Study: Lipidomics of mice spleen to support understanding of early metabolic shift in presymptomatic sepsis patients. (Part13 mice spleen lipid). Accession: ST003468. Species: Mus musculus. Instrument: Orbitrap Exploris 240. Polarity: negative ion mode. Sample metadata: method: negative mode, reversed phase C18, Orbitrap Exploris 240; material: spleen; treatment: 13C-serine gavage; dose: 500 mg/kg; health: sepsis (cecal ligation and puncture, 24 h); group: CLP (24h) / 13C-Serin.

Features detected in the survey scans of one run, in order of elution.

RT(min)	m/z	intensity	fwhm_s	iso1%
1.38	581.957	4.5e5	3	41
1.38	591.986	2.1e5	3	41
1.38	571.929	1.9e5	3	-
1.38	573.927	1.4e5	2	-
1.40	903.132	2.7e5	4	65
1.40	447.064	2.3e5	5	39
1.40	572.384	2.2e5	4	-
1.40	902.132	1.9e5	3	-
1.40	688.039	1.5e5	5	-
1.40	225.008	1.5e5	5	-
1.40	310.870	1.2e5	33	-
1.40	602.006	1.1e5	5	-
1.41	656.020	5.4e5	5	64
1.41	497.093	4.6e5	4	48
1.41	549.091	3.7e5	5	45
1.41	241.057	3.5e5	4	-
1.41	674.025	2.7e5	5	34
1.41	974.154	2.1e5	4	-
1.41	703.348	1.6e5	5	-
1.41	592.361	1.5e5	4	-
1.41	642.014	1.5e5	4	-
1.41	607.007	1.3e5	3	-
1.41	690.037	1.2e5	5	-
1.41	1441.272	1.1e5	3	-
1.41	507.121	1.1e5	5	-
1.41	513.369	1.1e5	5	-
1.41	1439.274	9.9e4	3	-
1.43	621.092	6.2e5	5	48
1.43	594.014	6.2e5	6	45
1.43	627.067	6.1e5	5	59
1.43	203.087	6.1e5	5	-
1.43	240.058	5.0e5	4	-
1.43	645.072	4.7e5	6	49
1.43	463.095	4.5e5	3	42
1.43	224.027	4.3e5	4	-
1.43	619.017	4.2e5	5	52
1.43	225.025	3.3e5	5	-
1.43	604.043	3.3e5	5	52
1.43	509.100	2.6e5	3	-
1.43	544.038	2.5e5	4	-
1.43	975.156	2.3e5	3	-
1.43	620.093	2.2e5	5	-
1.43	203.074	2.2e5	4	-
1.43	590.042	2.2e5	3	-
1.43	591.044	2.0e5	3	-
1.43	487.112	1.8e5	4	-
1.43	641.378	1.6e5	4	-
1.43	1035.133	1.6e5	3	68
1.43	623.029	1.3e5	5	-
1.43	567.056	1.3e5	5	-
1.43	669.114	1.2e5	5	-
1.43	305.917	1.0e5	4	-
1.44	593.097	3.5e5	5	46
1.44	545.039	1.6e5	4	-
1.44	629.988	1.5e5	5	58
1.44	640.017	1.4e5	5	-
1.44	635.001	1.3e5	4	-
1.44	201.071	1.2e5	5	-
1.44	591.137	1.1e5	5	-
1.44	231.932	9.9e4	19	-
1.44	882.278	9.9e4	5	-
1.45	608.988	6.6e5	7	40
1.45	623.954	6.0e5	6	45
1.45	621.957	4.6e5	6	50
1.45	583.985	4.4e5	5	36
1.45	556.304	4.2e5	4	33
1.45	663.996	2.6e5	6	42
1.45	631.984	1.7e5	5	-
1.47	485.338	5.9e5	4	30
1.48	678.978	5.5e5	4	25
1.49	677.981	1.2e5	3	-
1.50	252.997	1.0e5	31	-
1.51	563.033	7.5e5	5	38
1.51	462.080	7.4e5	4	22
1.51	581.957	4.9e5	5	47
1.51	591.987	3.3e5	3	39
1.51	447.064	2.3e5	4	37
1.51	466.074	2.0e5	4	24
1.51	225.008	2.0e5	3	-
1.51	417.207	1.9e5	4	24
1.51	430.097	1.3e5	3	-
1.51	436.132	1.2e5	3	-
1.51	489.209	1.0e5	3	-
1.52	571.929	1.4e5	5	46
1.52	637.052	1.2e5	4	60
1.55	609.060	1.3e5	3	-
1.55	627.982	1.0e5	3	55
1.57	655.062	2.9e5	5	53
1.57	663.958	1.0e5	5	52
1.58	673.987	1.2e5	5	46
1.59	502.137	1.5e5	29	31
1.61	436.283	6.8e5	5	24
1.65	219.175	3.1e5	5	20
1.68	683.057	4.1e5	4	50
1.68	567.088	2.5e5	4	51
1.68	691.953	2.0e5	4	51
1.68	701.982	1.1e5	4	57
1.69	462.299	3.7e5	5	26
1.71	637.053	1.1e5	7	53
1.75	205.840	3.9e5	28	-
1.75	217.866	2.3e5	31	-
1.75	229.874	1.6e5	31	-
1.75	209.834	1.5e5	27	-
1.75	636.031	1.5e5	3	-
1.76	207.837	4.0e5	31	-
1.76	215.868	3.3e5	31	-
1.76	225.897	1.9e5	30	-
1.76	229.921	1.5e5	30	-
1.76	239.949	1.4e5	20	-
1.76	231.918	9.8e4	31	-
1.77	606.038	1.3e5	9	48
1.78	596.009	3.2e5	11	47
1.79	481.969	7.9e5	4	27
1.79	445.079	4.8e5	4	29
1.79	440.027	2.2e5	4	36
1.79	257.819	1.8e5	30	-
1.79	506.050	1.5e5	4	42
1.79	516.079	1.4e5	4	-
1.79	471.941	1.3e5	4	33
1.79	552.009	1.1e5	3	51
1.80	502.027	6.7e5	4	37
1.80	541.981	2.1e5	5	34
1.80	485.963	1.6e5	5	30
1.80	523.056	1.3e5	4	36
1.80	531.952	1.1e5	4	42
1.80	489.086	1.0e5	4	32
1.82	581.994	2.2e5	4	44
1.83	221.842	4.5e5	31	-
1.83	563.069	3.5e5	4	43
1.83	607.077	3.5e5	5	47
1.83	626.002	2.6e5	5	49
1.87	303.939	1.0e5	30	-
1.88	655.976	1.6e5	7	51
1.88	637.088	1.0e5	4	42
1.91	219.845	6.6e5	32	-
1.91	341.049	3.0e5	31	-
1.91	636.349	1.8e5	5	34
1.91	698.319	1.5e5	4	38
1.93	255.822	1.7e5	31	-
1.93	261.892	1.3e5	31	-
1.96	577.085	5.4e5	7	-
1.96	596.009	3.9e5	6	46
1.96	637.052	2.3e5	6	47
1.96	585.981	2.3e5	5	-
1.96	579.083	1.5e5	6	-
1.96	606.038	1.4e5	5	-
1.98	738.016	2.1e5	7	-
1.98	762.057	1.3e5	7	-
1.98	694.110	1.0e5	6	-
1.99	695.109	4.8e5	5	46
1.99	719.091	4.4e5	5	53
1.99	371.065	3.0e5	5	-
1.99	1183.170	2.7e5	2	-
1.99	706.007	1.9e5	3	56
1.99	739.017	1.6e5	6	-
1.99	679.025	1.6e5	4	-
1.99	705.009	1.5e5	6	-
1.99	234.761	1.4e5	9	-
1.99	679.062	1.4e5	5	-
1.99	625.031	1.4e5	5	-
1.99	807.064	9.8e4	6	-
1.99	703.019	9.8e4	6	-
2.00	683.005	8.0e5	5	61
2.00	561.131	6.7e5	4	43
2.00	730.039	5.1e5	5	59
2.00	607.138	5.0e5	4	62
2.00	625.105	4.5e5	5	40
2.00	664.060	3.9e5	4	-
2.00	665.062	3.3e5	3	59
2.00	693.035	3.3e5	6	-
2.00	659.005	2.8e5	5	-
2.00	1123.192	2.6e5	3	-
2.00	748.044	2.2e5	6	42
2.00	1185.167	2.2e5	3	-
2.00	548.297	2.0e5	3	-
2.00	704.008	2.0e5	4	-
2.00	618.058	1.9e5	3	-
2.00	299.026	1.8e5	5	-
2.00	201.071	1.7e5	5	-
2.00	681.024	1.6e5	6	-
2.00	714.035	1.4e5	7	-
2.00	1158.168	1.3e5	3	-
2.00	255.770	1.0e5	6	-
2.00	642.137	1.0e5	5	-
2.01	203.087	7.5e5	5	-
2.01	668.032	5.2e5	6	44
2.01	667.116	4.4e5	5	55
2.01	658.004	4.0e5	7	-
2.01	623.109	4.0e5	5	48
2.01	203.074	2.4e5	6	-
2.01	1122.193	2.3e5	4	-
2.01	615.119	2.0e5	4	-
2.01	635.059	1.9e5	4	-
2.01	709.020	1.6e5	7	-
2.01	740.014	1.6e5	6	-
2.01	606.139	1.6e5	3	-
2.01	227.495	1.4e5	3	-
2.01	232.764	1.4e5	37	-
2.01	708.019	1.3e5	5	-
2.01	285.065	1.2e5	3	-
2.01	560.135	1.2e5	5	-
2.01	665.155	1.0e5	6	-
2.02	701.086	6.6e5	6	72
2.02	933.336	2.7e5	3	66
2.02	952.264	2.1e5	3	63
2.02	687.012	1.5e5	4	-
2.02	764.055	1.3e5	6	-
2.02	610.267	1.2e5	5	-
2.04	678.061	2.9e5	5	-
2.04	693.135	1.8e5	5	-
2.04	962.291	1.8e5	3	90
2.04	694.034	1.7e5	6	-
2.04	456.161	1.6e5	3	-
2.04	743.134	1.3e5	6	-
2.05	889.369	4.4e5	3	82
2.05	488.075	2.2e5	3	-
2.05	490.072	2.0e5	3	-
2.06	464.163	5.3e5	3	24
2.06	445.239	4.6e5	3	21
2.06	523.062	3.2e5	4	42
2.06	474.192	3.1e5	4	-
2.06	417.244	2.0e5	3	-
2.06	477.140	1.8e5	5	-
2.06	458.128	1.8e5	3	-
2.06	695.031	1.3e5	8	-
2.06	697.047	1.1e5	2	-
2.06	452.139	1.1e5	3	-
2.10	221.842	3.6e5	5	-
2.10	205.840	2.8e5	5	-
2.10	207.837	2.7e5	5	-
2.10	577.084	2.6e5	4	52
2.10	257.819	1.5e5	5	-
2.10	209.834	1.0e5	7	-
2.10	228.960	9.9e4	7	-
2.11	219.845	5.5e5	5	-
2.11	215.868	2.0e5	6	-
2.11	299.002	2.0e5	7	-
2.11	596.009	1.6e5	3	53
2.11	255.822	1.5e5	7	-
2.11	217.865	1.5e5	5	-
2.11	229.874	1.2e5	6	-
2.11	261.892	1.1e5	5	-
2.11	229.920	1.0e5	6	-
2.12	493.242	3.5e5	7	-
2.12	502.137	1.3e5	6	-
2.13	494.105	7.6e5	3	20
2.13	458.128	4.6e5	3	24
2.13	671.099	3.3e5	3	58
2.13	523.061	2.7e5	3	50
2.13	477.141	2.5e5	3	23
2.13	513.117	2.4e5	2	-
2.13	452.139	2.2e5	3	-
2.13	515.114	1.7e5	3	-
2.13	517.241	1.4e5	3	-
2.13	225.897	1.3e5	7	-
2.15	464.163	7.6e5	8	26
2.15	371.066	7.0e5	5	27
2.15	595.101	4.0e5	4	60
2.15	249.978	2.4e5	23	-
2.15	632.817	9.7e4	7	-
2.16	417.244	6.6e5	6	22
2.16	474.192	4.8e5	7	30
2.16	495.221	3.2e5	7	28
2.16	542.179	2.4e5	7	25
2.16	248.900	2.4e5	9	-
2.16	751.514	1.6e5	3	-
2.16	802.094	1.4e5	5	31
2.16	378.918	1.3e5	13	-
2.17	339.200	8.0e5	5	20
2.17	429.195	6.6e5	3	26
2.17	297.153	6.1e5	5	19
2.17	752.510	5.7e5	4	39
2.17	507.121	5.7e5	8	38
2.17	265.148	5.0e5	5	10
2.17	604.150	4.3e5	5	27
2.17	277.184	3.9e5	5	13
2.17	735.520	3.8e5	3	42
2.17	683.505	3.1e5	5	46
2.17	291.200	2.9e5	5	22
2.17	365.246	2.8e5	3	-
2.17	293.179	2.6e5	5	11
2.17	309.174	2.4e5	3	-
2.17	570.846	2.2e5	9	-
2.17	305.216	2.1e5	4	14
2.17	787.427	1.7e5	3	57
2.17	734.107	1.6e5	6	42
2.17	740.124	1.4e5	5	33
2.17	575.197	1.4e5	5	-
2.17	997.810	1.4e5	3	-
2.17	1358.056	1.3e5	3	80
2.17	353.200	1.3e5	5	-
2.17	343.994	1.3e5	8	-
2.17	367.243	1.2e5	3	-
2.17	785.426	1.2e5	3	-
2.17	725.493	1.1e5	3	-
2.17	337.206	1.1e5	5	-
2.17	638.833	1.1e5	22	-
2.17	784.426	1.1e5	3	-
2.17	1011.407	1.1e5	3	47
2.17	949.436	1.0e5	4	-
2.17	786.427	9.8e4	3	-
2.17	377.272	9.7e4	9	-
2.18	672.137	3.7e5	5	28
2.18	508.876	1.5e5	29	-
2.18	375.275	1.3e5	4	-
2.18	643.184	1.2e5	6	-
2.19	429.266	2.5e5	7	-
2.19	513.226	2.0e5	7	-
2.19	320.886	1.6e5	19	-
2.20	803.397	2.9e5	6	63
2.21	801.400	2.5e5	6	77
2.21	441.095	1.2e5	3	-
2.21	373.045	1.2e5	7	-
2.22	465.207	3.9e5	3	24
2.22	458.128	3.5e5	5	-
2.22	452.139	2.3e5	5	-
2.22	439.096	1.7e5	3	-
2.22	437.100	1.5e5	3	-
2.22	703.474	1.3e5	3	-
2.22	437.212	1.3e5	3	-
2.22	563.149	1.1e5	3	-
2.22	433.191	1.1e5	4	-
2.23	557.059	8.3e5	3	47
2.23	494.105	4.9e5	5	26
2.23	474.103	2.8e5	3	23
2.23	477.141	2.2e5	5	28
2.23	300.026	1.9e5	4	-
2.23	301.023	1.3e5	3	-
2.23	494.160	1.0e5	4	-
2.24	635.075	7.3e5	4	53
2.24	464.074	4.0e5	4	23
2.24	584.078	2.5e5	3	49
2.24	432.161	2.2e5	3	39
2.24	666.005	2.0e5	4	69
2.24	515.190	1.5e5	4	35
2.24	513.117	1.5e5	6	30
2.24	468.068	1.4e5	3	-
2.24	517.241	1.3e5	5	31
2.24	489.245	1.3e5	5	29
2.24	717.104	1.1e5	4	74
2.25	637.048	3.4e5	4	58
2.25	493.242	3.3e5	9	29
2.25	655.976	3.1e5	4	52
2.27	447.064	6.0e5	4	38
2.27	785.092	4.0e5	3	-
2.27	786.093	3.4e5	3	-
2.27	707.076	2.3e5	3	61
2.27	299.002	2.2e5	7	-
2.27	734.095	2.0e5	3	54
2.27	645.948	1.2e5	4	52
2.27	591.118	1.2e5	3	35
2.27	346.018	1.2e5	8	-
2.28	210.950	6.9e5	9	-
2.28	256.955	6.3e5	8	-
2.28	651.105	5.9e5	5	-
2.28	805.993	2.9e5	3	60
2.28	215.868	2.3e5	7	-
2.28	670.029	1.6e5	6	53
2.28	217.865	1.6e5	8	-
2.28	816.021	1.3e5	4	76
2.28	261.892	1.2e5	5	-
2.28	229.921	1.1e5	7	-
2.29	653.080	4.9e5	4	57
2.29	221.842	4.1e5	6	-
2.29	672.005	3.7e5	3	56
2.29	787.066	3.1e5	4	58
2.29	682.034	1.9e5	3	-
2.29	663.973	1.4e5	3	-
2.29	255.822	1.4e5	5	-
2.29	660.000	1.2e5	4	-
2.29	502.137	1.1e5	7	50
2.30	257.819	1.5e5	5	-
2.30	229.874	1.2e5	7	-
2.30	204.974	1.1e5	4	-
2.32	209.834	1.2e5	5	-
2.33	464.314	5.5e5	3	29
2.33	621.092	2.7e5	5	-
2.33	232.764	1.5e5	5	-
2.34	608.987	7.4e5	4	53
2.34	203.074	6.3e5	4	-
2.34	583.985	5.4e5	4	37
2.34	619.016	4.7e5	5	47
2.34	621.957	4.3e5	2	-
2.34	623.954	3.7e5	4	-
2.34	645.072	3.4e5	3	59
2.34	1012.127	2.7e5	3	-
2.34	593.097	2.6e5	6	-
2.34	294.885	1.7e5	24	-
2.34	635.000	1.6e5	5	-
2.35	594.014	7.3e5	4	45
2.35	533.117	5.9e5	5	44
2.35	645.991	5.4e5	5	40
2.35	591.136	4.7e5	4	42
2.35	627.067	4.5e5	5	63
2.35	544.038	3.9e5	4	41
2.35	551.011	3.6e5	6	-
2.35	1014.125	3.2e5	5	-
2.35	201.071	3.1e5	5	-
2.35	656.021	2.9e5	5	-
2.35	610.061	2.4e5	5	-
